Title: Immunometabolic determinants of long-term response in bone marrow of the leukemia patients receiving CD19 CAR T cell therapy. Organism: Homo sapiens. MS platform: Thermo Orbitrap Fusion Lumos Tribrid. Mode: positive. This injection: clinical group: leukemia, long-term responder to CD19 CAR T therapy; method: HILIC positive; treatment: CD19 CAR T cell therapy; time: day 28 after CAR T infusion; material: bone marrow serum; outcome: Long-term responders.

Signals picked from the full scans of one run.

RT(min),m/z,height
2.49,142.1227,2.1e5
2.49,173.1325,2.0e5
2.50,289.2567,3.2e5
2.50,210.0090,2.9e5
2.50,218.1541,2.6e5
2.50,233.9934,2.4e5
2.50,227.1835,2.0e5
2.50,357.1082,2.0e5
2.50,478.3288,1.9e5
2.50,150.0994,1.9e5
2.50,280.0810,1.8e5
2.50,506.2746,1.7e5
2.51,147.0553,1.3e6
2.51,262.1439,6.4e5
2.51,302.1502,4.7e5
2.51,121.0648,4.3e5
2.51,95.0855,2.9e5
2.51,113.0345,2.6e5
2.51,270.2427,1.9e5
2.51,336.3109,1.8e5
2.52,729.5903,2.4e5
2.52,397.9627,2.4e5
2.52,396.1985,2.2e5
2.52,313.1181,2.1e5
2.52,254.1078,1.7e5
2.53,149.0961,1.5e6
2.53,533.2547,8.1e5
2.53,280.1366,6.4e5
2.53,166.0975,4.3e5
2.53,428.3736,3.3e5
2.53,191.0703,2.2e5
2.53,84.0808,2.1e5
2.53,136.0618,2.1e5
2.53,254.0178,2.0e5
2.53,537.1914,1.8e5
2.53,250.1439,1.8e5
2.53,520.2539,1.8e5
2.53,531.1105,1.8e5
2.53,291.1452,1.8e5
2.54,198.1852,3.4e5
2.54,250.0253,3.2e5
2.54,518.3221,3.0e5
2.54,109.1012,2.6e5
2.54,180.1020,1.8e5
2.54,344.1391,1.7e5
2.55,152.0473,2.0e5
2.55,237.1868,1.8e5
2.56,264.1760,4.2e5
2.56,241.0932,2.4e5
2.57,395.2064,2.9e5
2.57,333.1445,1.9e5
2.58,107.0491,1.6e6
2.58,97.0648,2.4e5
2.59,102.1277,1.7e6
2.59,208.9987,2.0e5
2.60,124.0869,1.9e6
2.60,264.1728,4.3e5
2.60,261.1599,3.4e5
2.60,135.0440,2.2e5
2.61,676.5461,2.0e5
2.61,394.3529,1.8e5
2.61,109.0648,1.8e5
2.62,207.1239,2.2e5
2.62,311.1858,1.8e5
2.62,142.1226,1.7e5
2.63,173.0710,1.9e6
2.63,126.1107,2.7e5
2.63,214.1437,1.9e5
2.63,283.0787,1.7e5
2.64,158.0600,2.5e5
2.64,793.5927,2.4e5
2.64,119.0855,1.8e5
2.64,242.2117,1.7e5
2.65,102.1277,1.6e6
2.65,396.2643,2.7e5
2.65,198.1488,1.9e5
2.65,790.5732,1.8e5
2.66,121.0396,4.9e5
2.66,121.1012,1.8e5
2.66,178.2877,8.0e5
2.66,301.0895,2.0e5
2.68,139.0502,4.3e5
2.68,280.1543,3.3e5
2.68,175.0502,2.0e5
2.68,161.0921,1.9e5
2.69,104.9923,3.7e5
2.70,167.0927,3.5e5
2.70,177.0659,2.7e5
2.71,114.0913,1.1e6
2.71,446.1810,2.1e5
2.71,89.0597,1.7e5
2.72,766.5740,8.7e5
2.72,664.4570,2.5e5
2.73,178.2907,6.0e5
2.74,174.0743,2.3e5
2.74,575.2558,2.2e5
2.74,213.1134,2.0e5
2.75,86.0600,5.3e5
2.76,795.6084,9.8e5
2.76,228.2324,3.5e5
2.77,114.0913,1.0e6
2.77,80.0495,1.9e5
2.78,245.0954,2.2e5
2.79,796.6190,7.0e5
2.80,274.2741,2.9e5
2.81,102.1277,1.8e6
2.81,792.5893,4.8e5
2.81,344.2279,1.9e5
2.85,171.0876,2.0e5
2.86,104.9923,5.2e5
2.86,186.9948,3.8e5
2.87,424.3625,2.1e5
2.88,768.5893,1.4e6
2.88,86.9536,1.8e5
2.88,796.5825,1.7e5
2.89,178.0710,2.8e5
2.90,103.1311,1.8e5
2.90,89.6187,1.8e5
2.93,124.0869,1.4e6
2.93,178.2879,1.4e6
2.93,114.0913,8.6e5
2.93,199.0826,5.1e5
2.95,272.1857,2.2e5
2.96,86.9519,3.7e5
2.98,83.0603,1.7e6
2.98,148.0393,8.6e5
2.98,781.5565,8.1e5
2.98,770.6039,6.7e5
2.98,742.5747,5.4e5
2.98,790.6200,3.1e5
2.98,108.0525,2.7e5
2.99,178.2878,9.4e5
2.99,87.0635,1.8e5
3.01,780.5532,1.6e6
3.01,84.5108,1.7e5
3.04,178.2888,1.6e6
3.04,746.6052,4.0e5
3.04,87.3998,3.9e5
3.04,130.0863,2.1e5
3.05,87.1759,3.5e5
3.06,425.3460,2.3e5
3.06,768.5537,2.0e5
3.06,108.0524,1.8e5
3.08,232.9983,1.7e5
3.09,789.6156,1.1e6
3.09,200.9967,2.5e5
3.09,87.5115,2.4e5
3.09,87.1776,2.3e5
3.09,198.1488,2.1e5
3.09,84.6209,1.8e5
3.09,499.3485,1.8e5
3.09,87.2889,1.8e5
3.10,102.0913,3.3e5
3.10,84.5088,2.0e5
3.10,299.1620,1.9e5
3.11,92.0369,3.0e5
3.11,158.1539,2.2e5
3.11,372.3109,2.2e5
3.11,770.5679,2.8e5
3.11,171.1128,2.3e5
3.12,124.9998,3.8e5
3.12,87.2876,1.7e5
3.13,772.5843,7.5e5
3.13,438.3790,3.0e5
3.14,98.9841,3.6e5
3.14,754.5384,2.8e5
3.15,124.0869,1.6e6
3.15,744.5899,5.3e5
3.15,128.0706,3.0e5
3.15,106.0863,2.7e5
3.15,87.4015,2.1e5
3.15,478.3288,1.7e5
3.16,114.0913,9.8e5
3.16,109.0760,2.3e5
3.17,158.9640,2.8e5
3.18,104.9923,5.1e5
3.18,196.1261,2.8e5
3.18,284.0919,2.4e5
3.18,84.5106,2.3e5
3.19,84.2869,9.9e5
3.19,80.1310,4.3e5
3.19,189.6417,2.1e5
3.19,191.1433,1.7e5
3.20,198.1852,2.1e5
3.20,250.0253,1.9e5
3.21,142.0611,2.2e5
3.21,300.2019,2.1e5
3.21,153.1386,1.7e5
3.22,149.0709,8.8e5
3.22,84.3967,8.0e5
3.22,199.1806,2.1e5
3.22,425.3458,1.9e5
3.22,178.1227,1.8e5
3.22,186.2219,1.7e5
3.23,178.2914,8.8e5
3.23,207.1239,2.0e5
3.24,757.5569,1.2e6
3.24,139.1230,8.8e5
3.24,313.1184,2.4e5
3.24,747.5725,1.8e5
3.25,282.2792,7.1e5
3.25,84.3984,4.0e5
3.25,84.5107,1.9e5
3.25,424.3630,1.8e5
3.25,745.5572,3.7e5
3.25,399.2365,2.0e5
3.25,192.1747,1.9e5
3.25,468.3892,1.9e5
3.26,100.0756,5.7e5
3.26,300.2900,5.7e5
3.27,178.2876,1.9e6
3.27,97.0760,6.9e5
3.27,251.1853,2.9e5
3.27,322.2954,2.9e5
3.27,575.2557,2.5e5
3.27,298.2743,2.0e5
3.27,310.1000,1.8e5
3.28,264.1757,2.4e5
3.28,357.1081,2.4e5
3.28,330.2640,2.1e5
3.29,733.5572,1.3e6
3.29,746.5679,5.3e5
3.30,401.3456,3.8e5
3.30,416.2645,3.3e5
3.30,300.2019,2.4e5
3.30,344.2277,2.1e5
3.31,348.1354,3.4e5
3.31,196.1445,2.6e5
3.32,744.5536,8.6e5
3.32,329.1133,6.6e5
3.32,148.0604,4.2e5
3.32,398.3266,2.8e5
3.32,296.1318,2.1e5
3.32,261.1034,1.7e5
3.33,142.1227,1.8e5
3.34,171.1492,5.4e5
3.34,312.1150,5.3e5
3.35,377.1664,1.3e6
3.35,730.5381,1.2e6
3.35,427.1669,4.3e5
3.35,235.1191,3.3e5
3.35,280.2636,2.5e5
3.35,394.3529,2.2e5
3.35,174.0743,2.1e5
3.35,283.1751,2.1e5
3.36,114.0913,9.8e5
3.36,734.5667,6.9e5
3.36,258.2065,3.2e5
3.36,367.2379,1.9e5
3.36,290.2691,1.9e5
3.36,157.0760,1.8e5
3.36,177.0659,1.8e5
3.37,104.1069,6.5e5
3.38,128.0706,2.3e5
3.38,146.0600,2.2e5
3.38,349.1359,1.8e5
3.38,242.2116,1.7e5
3.39,248.2221,7.1e5
3.39,146.9803,6.7e5
3.39,279.0934,5.2e5
3.39,731.5415,5.0e5
3.39,376.1667,4.7e5
3.39,87.0440,2.4e5
3.40,114.0913,1.1e6
3.40,139.1229,8.6e5
3.40,354.3367,2.1e5
3.40,224.1759,2.0e5
3.41,178.2901,1.1e6
3.41,319.1652,1.9e5
3.41,379.1746,1.9e5
3.41,119.0855,1.8e5
3.42,768.5528,2.0e5
3.43,137.0458,9.0e5
3.43,286.0978,2.0e5
3.45,214.9875,1.9e5
3.46,140.0818,1.8e5
3.47,178.2901,9.3e5
3.47,100.0756,7.0e5
3.48,764.5218,2.1e5
3.49,400.2541,4.7e5
3.49,495.3276,2.3e5
3.49,154.0863,1.9e5
3.49,680.4805,1.7e5
3.50,280.1366,5.8e5
3.50,706.5374,3.0e5
3.53,283.1038,7.9e5
3.53,484.2540,5.1e5
3.53,123.0804,4.1e5
3.53,264.1761,4.1e5
3.53,205.1336,2.4e5
3.54,114.0913,1.4e6
3.54,194.1176,9.8e5
3.54,285.0945,9.8e5
3.54,244.1908,6.8e5
3.54,262.1439,5.4e5
3.54,279.1421,4.7e5
3.54,172.1332,2.5e5
3.54,279.0776,2.3e5
3.54,198.1488,2.3e5
3.54,283.0787,2.3e5
3.54,276.1958,2.1e5
3.54,704.5224,2.1e5
3.54,229.1993,1.8e5
3.55,198.1852,2.5e5
3.55,338.3418,2.3e5
3.56,380.1678,5.3e5
3.56,328.1097,3.0e5
3.56,170.1175,2.6e5
3.56,219.1745,1.8e5
3.56,124.0869,1.9e6
3.56,178.2875,6.2e5
3.56,162.0549,2.6e5
3.56,299.1619,2.0e5
3.56,212.1645,1.9e5
3.56,84.0808,1.8e5
3.57,266.1387,1.3e6
3.57,210.0091,2.4e5
3.57,130.0863,1.8e5
3.58,126.0913,4.6e5
3.58,378.1699,3.7e5
3.58,97.0648,2.7e5
3.59,125.0709,9.0e5
3.59,220.1333,8.4e5
3.59,97.0760,8.2e5
3.59,460.2037,5.8e5
3.59,663.4536,4.5e5
3.59,350.1576,4.2e5
3.59,446.1809,2.5e5
3.59,169.0971,2.3e5
3.59,254.0178,2.2e5
3.59,191.1431,2.0e5
3.59,234.1490,1.9e5
3.59,462.2027,1.8e5
3.59,676.5464,1.8e5
3.59,485.2574,1.7e5
3.60,264.1463,4.0e5
3.60,480.3446,3.1e5
3.60,103.1310,2.3e5
3.60,506.2746,1.9e5
3.61,207.1240,2.4e5
3.61,502.2928,2.3e5
3.62,664.4572,2.7e5
3.62,163.0502,2.6e5
3.62,109.0648,2.0e5
3.65,372.3107,2.1e5
3.66,144.9822,1.9e6
3.66,104.9923,3.8e5
3.66,480.3085,2.6e5
3.67,490.2800,5.2e5
3.67,208.1696,4.2e5
3.68,178.2903,8.9e5
3.68,266.1655,8.7e5
3.68,578.2544,4.8e5
3.68,250.0253,3.6e5
3.68,136.0617,3.5e5
3.68,80.0494,2.3e5
3.68,268.9986,2.3e5
3.69,229.0038,1.2e6
3.69,499.3483,2.3e5
3.69,191.0703,2.1e5
3.69,74.0059,2.1e5
3.69,140.1070,1.7e5
3.69,125.0903,1.7e5
3.70,248.1282,3.4e5
3.70,184.0639,2.6e5
3.70,177.0911,2.6e5
3.70,511.3588,1.7e5
3.71,121.0647,4.5e5
3.71,97.0396,3.2e5
3.71,397.9631,2.6e5
3.71,482.3605,2.6e5
3.71,173.1325,2.2e5
3.71,135.0440,2.1e5
3.71,362.1402,2.0e5
3.72,124.0869,1.9e6
3.72,288.2535,1.5e6
3.72,99.0552,5.3e5
3.72,95.0855,3.0e5
3.72,211.9931,3.0e5
3.72,139.0502,2.9e5
3.72,246.2065,2.8e5
3.72,165.9829,2.1e5
3.72,113.0458,2.0e5
3.73,253.1046,5.6e5
3.73,86.0600,5.2e5
3.73,152.0706,2.6e5
3.73,301.0896,2.5e5
3.73,277.1546,2.1e5
3.74,264.1429,4.2e5
3.74,249.1599,3.1e5
3.74,265.1565,2.5e5
3.74,247.0884,1.8e5
3.75,260.0589,9.5e5
3.75,209.1536,4.3e5
3.75,137.0709,4.2e5
3.75,292.1181,2.6e5
3.75,227.1837,2.4e5
3.75,332.1493,1.8e5
3.75,353.3243,1.8e5
3.75,272.1503,1.7e5
